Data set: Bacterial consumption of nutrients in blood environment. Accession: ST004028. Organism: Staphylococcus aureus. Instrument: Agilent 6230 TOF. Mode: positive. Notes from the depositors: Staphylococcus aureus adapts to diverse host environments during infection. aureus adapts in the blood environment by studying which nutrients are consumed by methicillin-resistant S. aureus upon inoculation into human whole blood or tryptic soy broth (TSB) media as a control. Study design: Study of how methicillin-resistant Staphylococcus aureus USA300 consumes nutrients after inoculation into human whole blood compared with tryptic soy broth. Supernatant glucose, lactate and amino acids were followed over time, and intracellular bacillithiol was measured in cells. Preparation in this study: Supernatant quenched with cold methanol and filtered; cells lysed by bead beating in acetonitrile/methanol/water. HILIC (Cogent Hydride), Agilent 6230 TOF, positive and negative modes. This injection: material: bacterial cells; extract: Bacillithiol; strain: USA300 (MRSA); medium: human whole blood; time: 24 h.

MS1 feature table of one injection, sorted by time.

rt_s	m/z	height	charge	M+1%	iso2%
1339	232.103	1.6e4	-	-	-
1339	172.089	1.1e4	-	-	-
1339	276.990	9.8e3	-	-	-
1339	224.103	7.9e3	-	-	-
1340	115.045	3.6e4	-	-	-
1340	200.029	1.6e4	-	-	-
1340	280.173	1.3e4	-	-	-
1341	142.070	1.1e4	-	-	-
1343	315.029	1.2e4	-	-	-
1344	182.097	2.2e4	-	-	-
1344	56.973	1.5e4	-	-	-
1345	277.136	1.3e4	-	-	-
1346	277.127	1.4e4	-	-	-
1346	248.090	1.3e4	-	-	-
1346	305.118	1.2e4	-	-	-
1346	316.977	8.8e3	-	-	-
1347	262.096	1.4e4	-	-	-
1347	199.127	1.0e4	-	-	-
1348	241.095	3.4e4	-	-	-
1348	295.207	2.2e4	-	-	-
1348	115.550	7.8e3	-	-	-
1348	256.114	7.8e3	-	-	-
1349	229.119	2.3e4	-	-	-
1349	263.094	2.1e4	-	-	-
1349	224.108	9.7e3	-	-	-
1352	281.136	1.4e4	-	-	-
1354	268.124	1.2e4	-	-	-
1354	291.104	1.1e4	-	-	-
1354	145.011	7.7e3	-	-	-
1355	278.213	1.5e4	-	-	-
1355	325.157	1.2e4	-	-	-
1355	323.159	1.0e4	-	-	-
1355	254.116	1.0e4	-	-	-
1357	319.140	9.5e3	-	-	-
1358	205.059	1.8e4	-	-	-
1358	270.119	1.2e4	-	-	-
1358	276.088	9.2e3	-	-	-
1358	299.104	7.8e3	-	-	-
1359	322.189	1.8e4	-	-	-
1359	92.067	1.6e4	-	-	-
1361	215.116	2.8e4	-	-	-
1361	246.066	2.4e4	-	-	-
1363	198.108	2.1e4	-	-	-
1363	171.087	2.0e4	-	-	-
1363	297.156	1.3e4	-	-	-
1363	212.105	1.0e4	-	-	-
1365	362.980	8.0e3	-	-	-
1366	323.154	1.2e4	-	-	-
1366	305.123	1.2e4	-	-	-
1366	224.109	8.1e3	-	-	-
1367	322.184	1.6e4	-	-	-
1367	276.091	8.6e3	-	-	-
1368	327.138	1.6e4	-	-	-
1368	273.083	1.1e4	-	-	-
1369	351.169	8.2e3	-	-	-
1370	232.106	1.7e4	-	-	-
1370	216.092	1.1e4	-	-	-
1370	147.002	1.0e4	-	-	-
1371	233.081	1.7e4	-	-	-
1371	246.123	1.5e4	-	-	-
1371	297.152	1.4e4	-	-	-
1371	337.054	1.3e4	-	-	-
1371	325.156	1.0e4	-	-	-
1371	175.043	9.3e3	-	-	-
1371	328.972	8.1e3	-	-	-
1372	235.121	1.8e4	-	-	-
1373	189.063	9.1e3	-	-	-
1374	159.009	1.8e4	-	-	-
1374	219.056	9.9e3	-	-	-
1376	309.142	1.8e4	-	-	-
1376	196.096	1.8e4	-	-	-
1376	115.080	1.7e4	-	-	-
1376	279.126	1.6e4	-	-	-
1376	142.069	1.2e4	-	-	-
1376	216.087	9.9e3	-	-	-
1376	268.123	9.5e3	-	-	-
1377	219.136	7.9e3	-	-	-
1378	228.098	3.2e4	-	-	-
1378	199.085	1.3e4	-	-	-
1379	233.086	1.9e4	-	-	-
1379	170.075	1.6e4	-	-	-
1380	352.955	1.0e4	-	-	-
1380	104.059	8.7e3	-	-	-
1381	323.155	1.1e4	-	-	-
1382	200.028	1.7e4	-	-	-
1382	224.107	9.4e3	-	-	-
1383	295.206	2.2e4	-	-	-
1383	246.123	1.5e4	-	-	-
1383	189.065	8.4e3	-	-	-
1383	175.035	7.8e3	-	-	-
1384	293.136	3.3e4	-	-	-
1384	281.135	1.5e4	-	-	-
1384	256.114	8.0e3	-	-	-
1385	252.988	9.3e3	-	-	-
1387	229.053	1.8e4	-	-	-
1387	192.070	1.5e4	-	-	-
1387	248.086	1.5e4	-	-	-
1388	262.099	1.5e4	-	-	-
1388	204.125	1.0e4	-	-	-
1389	276.087	1.0e4	-	-	-
1390	171.090	2.1e4	-	-	-
1390	232.106	1.8e4	-	-	-
1390	351.183	8.0e3	-	-	-
1391	309.144	1.8e4	-	-	-
1391	254.120	9.9e3	-	-	-
1391	264.113	8.3e3	-	-	-
1392	270.120	1.1e4	-	-	-
1392	212.101	9.9e3	-	-	-
1393	295.156	4.5e4	-	-	-
1393	315.029	1.1e4	-	-	-
1394	362.984	8.0e3	-	-	-
1395	212.106	1.0e4	-	-	-
1395	189.063	8.4e3	-	-	-
1396	287.091	1.8e4	-	-	-
1396	179.541	1.2e4	-	-	-
1396	273.087	1.1e4	-	-	-
1396	321.027	8.4e3	-	-	-
1397	213.103	1.9e4	-	-	-
1397	262.101	1.5e4	-	-	-
1397	327.135	1.5e4	-	-	-
1397	236.123	1.3e4	-	-	-
1397	216.085	1.0e4	-	-	-
1398	277.129	1.4e4	-	-	-
1399	279.128	1.5e4	-	-	-
1400	246.067	2.3e4	-	-	-
1400	246.123	1.6e4	-	-	-
1400	189.059	8.9e3	-	-	-
1402	171.089	2.0e4	-	-	-
1402	172.087	1.2e4	-	-	-
1403	159.010	1.9e4	-	-	-
1403	233.081	1.8e4	-	-	-
1403	279.131	1.6e4	-	-	-
1403	262.097	1.5e4	-	-	-
1403	302.969	1.2e4	-	-	-
1403	276.088	9.3e3	-	-	-
1404	263.093	2.1e4	-	-	-
1404	351.181	8.4e3	-	-	-
1405	76.034	2.3e4	-	-	-
1405	200.033	1.5e4	-	-	-
1406	142.068	1.1e4	-	-	-
1406	273.082	1.1e4	-	-	-
1407	215.117	2.7e4	-	-	-
1407	268.126	1.2e4	-	-	-
1407	104.058	9.3e3	-	-	-
1408	279.127	1.6e4	-	-	-
1408	323.155	1.2e4	-	-	-
1408	328.972	8.3e3	-	-	-
1410	299.107	7.7e3	-	-	-
1412	189.062	8.7e3	-	-	-
1413	212.102	9.7e3	-	-	-
1414	279.132	1.6e4	-	-	-
1414	266.113	1.0e4	-	-	-
1414	216.088	9.8e3	-	-	-
1415	182.099	2.3e4	-	-	-
1415	296.160	9.8e3	-	-	-
1416	316.978	8.7e3	-	-	-
1418	104.057	9.2e3	-	-	-
1418	154.071	8.0e3	-	-	-
1419	264.113	8.5e3	-	-	-
1420	322.189	1.7e4	-	-	-
1421	246.066	2.4e4	-	-	-
1421	319.143	9.7e3	-	-	-
1421	219.055	9.0e3	-	-	-
1422	269.120	5.2e4	-	-	-
1423	142.070	1.1e4	-	-	-
1423	216.084	9.5e3	-	-	-
1424	268.124	1.1e4	-	-	-
1424	296.157	1.1e4	-	-	-
1425	171.085	1.9e4	-	-	-
1426	236.126	1.3e4	-	-	-
1427	316.976	8.5e3	-	-	-
1427	224.105	8.2e3	-	-	-
1428	297.157	1.4e4	-	-	-
1428	273.085	1.1e4	-	-	-
1431	276.087	9.4e3	-	-	-
